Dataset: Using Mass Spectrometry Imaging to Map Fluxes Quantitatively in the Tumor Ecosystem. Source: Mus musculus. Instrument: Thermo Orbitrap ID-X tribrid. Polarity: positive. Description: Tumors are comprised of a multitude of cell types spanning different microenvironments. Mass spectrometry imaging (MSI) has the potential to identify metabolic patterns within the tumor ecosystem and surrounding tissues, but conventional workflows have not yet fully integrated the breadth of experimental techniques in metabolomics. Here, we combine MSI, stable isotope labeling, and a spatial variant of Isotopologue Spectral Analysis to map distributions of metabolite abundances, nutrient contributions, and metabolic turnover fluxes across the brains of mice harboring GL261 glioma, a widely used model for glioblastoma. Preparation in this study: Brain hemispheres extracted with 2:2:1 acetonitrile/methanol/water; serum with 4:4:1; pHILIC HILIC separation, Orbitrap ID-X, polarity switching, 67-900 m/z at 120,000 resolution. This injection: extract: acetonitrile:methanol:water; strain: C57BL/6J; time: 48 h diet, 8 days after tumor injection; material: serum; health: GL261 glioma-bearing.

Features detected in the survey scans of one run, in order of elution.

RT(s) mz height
832 128.960 5.1e4
832 727.821 5.1e4
832 581.838 4.9e4
832 296.918 4.8e4
832 769.812 4.8e4
832 685.830 4.6e4
832 358.893 4.3e4
832 665.821 4.0e4
832 643.839 3.9e4
832 252.928 3.9e4
832 610.866 3.8e4
832 780.803 3.6e4
832 674.839 3.3e4
832 476.828 3.1e4
832 623.829 2.9e4
832 758.822 2.9e4
832 128.962 2.7e4
832 707.812 2.6e4
832 516.846 2.5e4
832 853.795 2.5e4
832 842.804 2.5e4
832 561.829 2.4e4
832 706.793 2.3e4
832 658.775 2.2e4
832 354.895 2.2e4
832 550.838 2.2e4
832 622.810 2.0e4
832 634.820 2.0e4
832 864.785 1.9e4
832 68.727 1.8e4
832 718.803 1.8e4
832 560.810 1.8e4
832 393.864 1.8e4
832 749.803 1.7e4
832 128.964 1.7e4
832 128.942 1.7e4
832 862.813 1.6e4
832 477.847 1.6e4
832 720.776 1.6e4
832 68.728 1.5e4
832 603.820 1.5e4
832 304.891 1.4e4
832 497.856 1.4e4
832 393.298 1.4e4
832 360.878 1.3e4
832 895.786 1.3e4
832 541.820 1.2e4
832 645.811 1.2e4
832 578.846 1.2e4
832 844.776 1.2e4
832 739.314 1.1e4
832 85.220 1.1e4
832 697.323 1.1e4
832 250.949 1.0e4
832 804.757 1.0e4
832 795.794 9.8e3
832 248.931 9.6e3
832 332.869 9.2e3
832 85.221 9.0e3
832 770.315 8.7e3
832 613.340 8.4e3
832 711.812 8.3e3
832 413.861 8.2e3
832 830.794 7.7e3
832 656.803 7.2e3
832 644.340 7.0e3
832 870.244 6.9e3
832 759.322 6.9e3
832 764.740 6.5e3
832 582.340 6.0e3
832 164.920 6.0e3
832 422.885 5.5e3
832 358.880 5.4e3
832 95.218 5.2e3
832 104.992 4.8e3
832 870.219 4.2e3
834 274.901 7.0e4
834 370.863 6.0e4
834 760.794 4.5e4
834 340.869 4.4e4
834 612.839 4.0e4
834 168.942 3.4e4
834 217.105 3.1e4
834 601.848 2.9e4
834 811.804 2.9e4
834 782.776 2.8e4
834 173.078 2.1e4
834 340.897 1.6e4
834 168.952 1.6e4
834 274.896 1.5e4
834 185.115 1.5e4
834 686.332 1.4e4
834 173.410 1.4e4
834 852.775 1.3e4
834 791.794 1.1e4
834 675.341 1.1e4
834 316.921 1.0e4
834 215.125 1.0e4
834 413.874 1.0e4
834 666.323 9.7e3
834 655.331 9.5e3
834 662.829 9.4e3
834 812.305 9.2e3
834 356.913 9.1e3
834 722.802 8.5e3
834 753.803 7.9e3
834 687.803 7.6e3
834 698.767 5.8e3
836 168.949 3.0e4
836 528.856 1.5e4
836 186.944 9.4e3
836 129.040 8.5e3
836 455.865 8.2e3
836 212.936 6.2e3
838 128.951 7.2e4
838 454.846 4.9e4
838 324.878 1.5e4
838 186.912 9.3e3
838 378.879 7.3e3
838 221.939 6.8e3
840 302.896 3.3e4
840 462.820 2.8e4
840 128.960 2.4e4
840 180.964 1.7e4
840 268.893 1.2e4
840 364.871 1.1e4
840 99.067 1.0e4
840 164.930 9.5e3
840 286.928 9.2e3
840 648.821 8.6e3
840 162.929 6.0e3
840 272.915 5.8e3
840 125.082 4.5e3
840 132.081 4.2e3
842 356.856 1.3e5
842 396.848 5.0e4
842 280.914 4.8e4
842 418.856 1.9e4
842 334.874 1.8e4
842 440.838 1.8e4
842 292.882 1.7e4
842 140.971 1.6e4
842 502.839 1.3e4
842 524.821 1.2e4
845 146.926 8.8e4
845 302.855 6.2e4
845 342.847 3.1e4
845 224.912 2.5e4
845 252.890 1.9e4
845 418.881 1.6e4
845 299.959 1.5e4
845 440.863 1.3e4
845 386.837 1.2e4
845 462.845 1.2e4
845 176.966 1.1e4
845 186.918 9.1e3
845 470.819 8.0e3
847 280.873 9.4e4
847 258.891 9.3e4
847 266.866 8.6e4
847 78.956 7.0e4
847 306.858 6.1e4
847 372.830 3.0e4
847 84.911 2.2e4
847 268.864 1.2e4
847 318.870 8.0e3
847 478.819 7.9e3
847 86.909 7.7e3
847 260.889 5.2e3
849 236.909 1.3e5
849 162.899 7.6e4
849 296.847 6.1e4
849 200.894 4.1e4
849 318.829 3.6e4
849 322.832 3.0e4
849 388.804 1.8e4
849 234.077 1.6e4
849 358.821 1.4e4
849 298.845 9.8e3
849 238.907 7.2e3
849 516.775 4.2e3
849 203.223 3.0e3
851 282.839 4.4e4
851 338.806 1.8e4
851 374.795 1.3e4
851 284.838 8.6e3
851 336.801 6.7e3
851 532.749 5.2e3
854 94.930 1.4e5
854 178.873 5.0e4
854 250.051 4.9e4
854 334.803 2.8e4
854 298.813 2.5e4
854 96.928 1.8e4
854 216.868 1.8e4
854 390.769 8.6e3
854 354.780 8.5e3
854 300.812 7.8e3
854 156.945 3.3e3
854 134.060 3.0e3
